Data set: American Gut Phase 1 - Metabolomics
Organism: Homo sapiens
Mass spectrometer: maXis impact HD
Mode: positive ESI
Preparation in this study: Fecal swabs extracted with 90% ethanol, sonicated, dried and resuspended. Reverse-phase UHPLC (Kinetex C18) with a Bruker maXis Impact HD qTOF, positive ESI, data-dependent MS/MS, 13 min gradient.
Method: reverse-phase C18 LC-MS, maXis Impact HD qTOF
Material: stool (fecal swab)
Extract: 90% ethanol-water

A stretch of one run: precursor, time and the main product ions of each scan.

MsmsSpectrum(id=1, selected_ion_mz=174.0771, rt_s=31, moz=[82.0678, 88.9545, 131.9996, 142.0419, 145.1021, 150.0231, 153.9580, 155.9800, 156.0672, 157.0582, 157.0860, 167.9689, 174.0766], i=[0.09, 0.14, 0.10, 0.13, 0.08, 0.13, 0.08, 0.09, 0.21, 0.15, 0.10, 0.06, 1.00])

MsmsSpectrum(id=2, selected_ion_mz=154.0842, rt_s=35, moz=[106.9910, 110.0344, 136.0149, 148.0230, 154.0846], i=[0.16, 0.46, 0.40, 0.24, 1.00])

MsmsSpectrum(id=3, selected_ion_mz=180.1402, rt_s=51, moz=[84.9634, 95.9746, 111.9636, 121.0583, 123.0468, 127.9820, 151.0905, 155.9326, 157.9713, 163.9232, 180.1399], i=[0.07, 0.06, 0.06, 0.12, 0.06, 0.09, 0.07, 0.07, 0.09, 0.05, 1.00])

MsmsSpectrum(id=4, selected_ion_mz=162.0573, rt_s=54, moz=[100.0754, 117.9600, 117.9807, 125.0633, 125.9619, 131.9773, 132.9705, 134.9443, 144.0403, 144.9917, 145.0607, 151.0541, 162.0570], i=[0.15, 0.05, 0.16, 0.09, 0.05, 0.08, 0.08, 0.06, 0.06, 0.09, 0.08, 0.09, 1.00])

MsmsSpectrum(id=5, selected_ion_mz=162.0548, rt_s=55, moz=[104.0306, 117.0660, 134.0667, 137.0248, 144.1038, 145.0837, 162.0567], i=[0.08, 0.06, 0.16, 0.08, 0.06, 0.05, 1.00])

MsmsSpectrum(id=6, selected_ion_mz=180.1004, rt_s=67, moz=[92.0561, 94.0661, 116.9480, 123.0699, 142.9560, 144.0863, 162.0906, 163.9442, 169.1310], i=[0.97, 0.78, 0.78, 0.62, 0.59, 0.81, 1.00, 0.69, 0.97])

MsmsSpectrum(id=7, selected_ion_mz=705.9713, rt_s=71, moz=[189.0117, 234.9171, 254.9314, 268.9146, 289.9337, 364.0500, 392.4516, 411.0162, 473.9169, 493.9302, 494.5404, 512.0157, 519.9910, 544.0145, 562.0082, 582.0051, 607.9087, 609.0878, 627.0297, 644.0096, 645.0213, 705.9810], i=[0.09, 0.05, 0.07, 0.09, 0.06, 0.05, 0.09, 0.06, 0.05, 0.06, 0.06, 0.08, 0.07, 0.07, 0.05, 0.06, 0.06, 0.06, 0.07, 1.00, 0.10, 0.58])

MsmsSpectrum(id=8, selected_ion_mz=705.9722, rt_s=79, moz=[84.9595, 86.0995, 165.9416, 187.9479, 229.9804, 258.9454, 380.2912, 381.1463, 407.9664, 527.1865, 540.0039, 555.8770, 558.5037, 568.0666, 579.9471, 581.8044, 602.0194, 610.0388, 644.0174, 645.0133, 665.9698, 688.5401], i=[0.11, 0.07, 0.11, 0.06, 0.07, 0.07, 0.14, 0.08, 0.06, 0.08, 0.07, 0.07, 0.12, 0.07, 0.06, 0.07, 0.20, 0.07, 1.00, 0.16, 0.07, 0.07])

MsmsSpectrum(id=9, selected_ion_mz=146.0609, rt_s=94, moz=[126.9490, 126.9869, 128.0428, 146.0618], i=[0.05, 0.05, 0.04, 1.00])

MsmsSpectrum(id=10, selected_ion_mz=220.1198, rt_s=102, moz=[90.0559, 116.0314, 118.0406, 124.0749, 131.0000, 160.0918, 174.9598, 178.1177, 184.0989, 202.1061, 202.9545, 203.1419, 213.9178, 220.1188], i=[0.26, 0.05, 0.08, 0.27, 0.05, 0.08, 0.06, 0.08, 0.18, 0.18, 0.08, 0.05, 0.07, 1.00])

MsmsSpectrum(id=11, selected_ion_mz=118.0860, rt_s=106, moz=[96.9954, 115.0297, 118.0866], i=[0.06, 0.06, 1.00])

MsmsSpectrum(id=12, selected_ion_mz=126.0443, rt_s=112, moz=[84.9606, 102.9706, 120.9819, 123.0118, 126.0443], i=[1.00, 0.14, 0.27, 0.12, 0.18])

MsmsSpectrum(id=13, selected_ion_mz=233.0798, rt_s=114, moz=[130.1073, 136.9050, 143.9590, 169.0188, 169.9339, 185.0521, 205.0396, 211.9876, 214.1024, 214.1509, 214.9176, 217.0617, 220.0587, 227.0180, 231.0847], i=[0.22, 0.27, 0.39, 0.26, 0.27, 0.31, 0.30, 0.16, 0.26, 0.28, 0.26, 0.22, 0.22, 0.19, 1.00])

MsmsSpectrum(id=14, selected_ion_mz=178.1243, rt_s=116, moz=[91.0526, 92.8989, 119.0519, 121.0640, 130.9994, 157.9588, 169.9392, 178.1236], i=[0.28, 0.05, 0.23, 0.06, 0.06, 0.07, 0.04, 1.00])

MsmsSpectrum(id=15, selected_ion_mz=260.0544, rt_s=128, moz=[86.0965, 132.0954, 138.0394, 141.0036, 142.1254, 148.0853, 160.0993, 168.0769, 170.0615, 178.0822, 185.0852, 186.0393, 197.0733, 201.1052, 205.9861, 230.9973, 233.0636, 238.0160, 250.0859, 253.1261, 254.9975, 260.0583], i=[0.35, 0.14, 0.18, 0.17, 0.15, 0.16, 0.15, 0.20, 0.13, 0.16, 0.16, 0.16, 0.18, 0.13, 0.22, 0.11, 0.18, 0.19, 0.12, 0.18, 0.13, 1.00])

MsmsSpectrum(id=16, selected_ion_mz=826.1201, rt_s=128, moz=[132.0789, 145.0508, 148.9731, 188.0685, 189.0754, 205.0956, 206.1012, 267.9447, 269.9414, 393.9744, 413.9871, 415.9674, 455.9846, 477.9462, 512.1697, 540.0027, 541.0115, 621.4722, 622.0292, 622.9286, 623.0278, 746.9864], i=[0.05, 0.04, 0.04, 0.27, 0.08, 0.32, 0.05, 0.04, 0.04, 0.10, 0.05, 0.05, 0.06, 0.04, 0.04, 0.06, 0.05, 0.04, 1.00, 0.04, 0.22, 0.05])

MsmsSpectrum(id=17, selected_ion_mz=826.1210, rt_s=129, moz=[144.0822, 146.0604, 188.0716, 189.0745, 191.9562, 203.0833, 205.0966, 289.9402, 311.9463, 391.9797, 392.0529, 415.9725, 475.9652, 475.9958, 535.1003, 540.0068, 558.0084, 621.9577, 622.0300, 623.0384, 624.0305, 685.0416], i=[0.09, 0.05, 0.26, 0.07, 0.05, 0.04, 0.24, 0.06, 0.05, 0.04, 0.05, 0.05, 0.03, 0.03, 0.03, 0.05, 0.11, 0.03, 1.00, 0.17, 0.04, 0.04])

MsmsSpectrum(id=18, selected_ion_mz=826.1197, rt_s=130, moz=[169.0974, 188.0732, 189.0597, 205.1008, 227.9885, 315.8821, 373.9563, 379.0481, 390.2233, 393.9785, 411.0297, 435.0352, 477.9897, 498.1318, 538.4846, 551.4794, 602.0112, 622.0311, 623.0281, 667.6163, 732.5281, 750.1102], i=[0.06, 0.22, 0.07, 0.31, 0.06, 0.05, 0.05, 0.05, 0.05, 0.05, 0.06, 0.05, 0.07, 0.05, 0.06, 0.05, 0.05, 1.00, 0.11, 0.05, 0.06, 0.06])

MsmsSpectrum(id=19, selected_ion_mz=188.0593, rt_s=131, moz=[118.9416, 118.9677, 123.9452, 130.0892, 131.9736, 139.0185, 142.0437, 144.0867, 146.0592, 146.9962, 147.0629, 156.1034, 159.0019, 161.0334, 163.0301, 163.9397, 165.9848, 169.0926, 170.0622, 173.0886, 177.9411, 182.0326], i=[0.06, 0.08, 0.08, 0.08, 0.09, 0.13, 0.07, 0.15, 1.00, 0.05, 0.11, 0.12, 0.14, 0.07, 0.05, 0.14, 0.09, 0.06, 0.17, 0.09, 0.11, 0.07])

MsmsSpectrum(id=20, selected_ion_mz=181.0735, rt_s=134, moz=[86.0936, 90.9427, 97.9662, 113.9617, 119.0481, 124.0504, 132.9608, 138.9652, 141.9563, 152.9461, 159.9734, 160.0009, 162.1320, 164.1510, 174.9869, 181.0715], i=[0.05, 0.07, 0.10, 0.06, 0.05, 0.19, 0.07, 0.10, 0.05, 0.07, 0.05, 0.07, 0.07, 0.05, 0.06, 1.00])

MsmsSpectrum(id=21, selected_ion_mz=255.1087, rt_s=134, moz=[83.0824, 89.0602, 90.0637, 93.0668, 103.0399, 120.0427, 122.0834, 133.0857, 158.0926, 160.0771, 164.0686, 177.1105, 183.9067, 198.0751, 201.0815, 228.1131, 228.8662, 231.0597, 239.1505, 240.1086, 240.1524, 253.1124], i=[0.03, 0.36, 0.04, 0.02, 0.05, 0.02, 0.02, 0.34, 0.04, 0.03, 0.03, 0.09, 0.03, 0.04, 0.02, 0.04, 0.03, 0.04, 1.00, 0.03, 0.08, 0.04])

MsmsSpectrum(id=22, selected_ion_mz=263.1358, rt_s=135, moz=[261.1311, 263.1364], i=[1.00, 0.37])

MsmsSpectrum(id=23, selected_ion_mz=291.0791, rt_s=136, moz=[96.9954, 107.0599, 124.0473, 126.0582, 130.0613, 135.0464, 136.0794, 138.0571, 173.0777, 177.0444, 192.0666, 217.0902, 243.1801, 248.0226, 249.0428, 250.0485, 265.1003, 271.0197, 272.1037, 276.0977, 289.0925, 291.0748], i=[0.08, 0.09, 0.08, 0.09, 0.09, 0.08, 0.12, 0.09, 0.09, 0.09, 0.08, 0.10, 0.11, 0.08, 0.12, 0.09, 0.12, 0.08, 0.09, 0.08, 1.00, 0.77])

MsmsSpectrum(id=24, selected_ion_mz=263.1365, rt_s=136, moz=[261.1306, 263.1372], i=[1.00, 0.40])

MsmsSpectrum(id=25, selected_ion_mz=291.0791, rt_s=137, moz=[99.0463, 99.9881, 119.0095, 120.0469, 151.0866, 159.0321, 166.0281, 170.0900, 214.0260, 215.1142, 220.0533, 229.1181, 231.0890, 233.0840, 243.0927, 244.2933, 247.0851, 268.0840, 273.1211, 274.1545, 289.0897, 291.0795], i=[0.10, 0.10, 0.11, 0.06, 0.06, 0.19, 0.07, 0.06, 0.08, 0.07, 0.09, 0.07, 0.11, 0.07, 0.10, 0.11, 0.13, 0.06, 0.07, 0.08, 1.00, 0.27])

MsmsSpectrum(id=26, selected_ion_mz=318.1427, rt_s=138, moz=[87.0434, 131.0710, 175.0713, 185.1158, 190.0817, 198.0618, 199.9862, 210.0805, 213.0717, 215.0077, 216.0571, 219.1256, 227.0816, 253.1018, 263.0829, 263.1479, 278.1467, 297.0744, 300.0652, 300.0843, 316.1657, 318.1435], i=[0.05, 0.06, 0.06, 0.05, 0.05, 0.06, 0.06, 0.05, 0.07, 0.06, 0.08, 0.06, 0.06, 0.06, 0.05, 0.11, 0.06, 0.07, 0.05, 0.05, 0.06, 1.00])

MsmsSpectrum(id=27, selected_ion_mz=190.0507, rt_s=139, moz=[121.9653, 130.0683, 144.0424, 144.9845, 145.0512, 149.9511, 149.9711, 162.0544, 163.0609, 167.9833, 172.0392, 181.0347, 190.0516], i=[0.05, 0.07, 0.23, 0.08, 0.06, 0.05, 0.06, 0.58, 0.08, 0.07, 0.05, 0.05, 1.00])

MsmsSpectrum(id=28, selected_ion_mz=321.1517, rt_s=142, moz=[89.0622, 120.0834, 168.0347, 173.0852, 179.0818, 182.0768, 185.1106, 189.0999, 216.8425, 222.0058, 223.0862, 276.1387, 295.0479, 295.1103, 297.0667, 301.1125, 303.1392, 304.1465, 319.0217, 319.1341, 319.1635, 321.1503], i=[0.06, 0.08, 0.05, 0.07, 0.05, 0.10, 0.05, 0.06, 0.05, 0.04, 0.06, 0.05, 0.05, 0.08, 0.05, 0.05, 0.43, 0.17, 0.10, 0.22, 0.07, 1.00])

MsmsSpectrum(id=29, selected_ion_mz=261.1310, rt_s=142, moz=[87.0450, 122.0298, 123.0915, 135.0815, 156.0973, 170.0061, 173.0823, 187.0827, 188.0664, 191.0520, 197.1185, 198.1483, 213.0203, 214.0582, 214.9870, 215.0264, 216.0933, 242.0521, 261.1329], i=[0.08, 0.06, 0.08, 0.05, 0.04, 0.04, 0.06, 0.04, 0.06, 0.05, 0.08, 0.08, 0.07, 0.08, 0.07, 0.04, 0.04, 0.14, 1.00])

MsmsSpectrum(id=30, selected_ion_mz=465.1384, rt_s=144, moz=[81.0331, 133.0854, 140.0684, 150.0875, 165.0488, 165.0671, 196.1052, 214.0760, 279.1315, 290.9346, 307.1680, 323.0438, 363.9184, 365.1740, 371.1595, 380.0514, 393.1293, 446.2165, 448.1603, 462.2008, 463.2552, 465.1403], i=[0.04, 0.06, 0.05, 0.04, 0.05, 0.04, 0.04, 0.04, 0.05, 0.04, 0.06, 0.04, 0.04, 0.04, 0.04, 0.05, 0.04, 0.06, 0.04, 0.05, 0.05, 1.00])
